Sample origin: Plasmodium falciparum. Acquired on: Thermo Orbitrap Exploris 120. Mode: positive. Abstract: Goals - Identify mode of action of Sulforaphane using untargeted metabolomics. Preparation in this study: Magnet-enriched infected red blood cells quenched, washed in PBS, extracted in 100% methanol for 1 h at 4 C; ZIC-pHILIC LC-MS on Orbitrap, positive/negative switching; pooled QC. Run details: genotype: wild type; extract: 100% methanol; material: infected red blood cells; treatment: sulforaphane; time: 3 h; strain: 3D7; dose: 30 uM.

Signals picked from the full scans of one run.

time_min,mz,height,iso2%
12.34,448.812,3.4e5,-
12.34,794.272,2.8e5,-
12.36,164.930,1.1e6,-
12.36,328.853,4.1e5,-
12.36,180.105,2.3e5,-
12.36,453.316,2.1e5,-
12.38,226.904,1.2e6,-
12.38,340.274,3.6e5,-
12.38,412.835,2.9e5,-
12.38,204.922,2.8e5,-
12.39,186.912,1.5e6,-
12.39,266.897,1.0e6,-
12.41,464.836,8.1e5,-
12.41,332.869,4.0e5,-
12.41,227.169,3.8e5,-
12.41,340.279,2.8e5,-
12.42,475.827,5.6e5,-
12.42,482.823,3.8e5,-
12.42,460.841,3.7e5,-
12.42,405.009,2.2e5,-
12.42,690.806,2.2e5,-
12.44,77.944,1.1e6,-
12.44,611.026,2.2e5,-
12.44,475.347,2.0e5,-
12.45,78.056,4.1e5,-
12.45,584.089,2.5e5,-
12.48,635.399,4.4e5,-
12.48,589.044,2.6e5,-
12.53,280.188,2.5e5,-
12.53,180.105,2.4e5,-
12.54,760.535,2.0e5,-
12.57,409.316,2.2e5,-
12.60,279.686,8.7e5,-
12.60,475.344,3.1e5,-
12.62,167.079,2.1e5,-
12.66,404.233,1.9e6,-
12.70,373.734,1.2e6,-
12.70,374.156,8.1e5,-
12.71,475.308,3.2e5,-
12.76,415.725,1.1e6,-
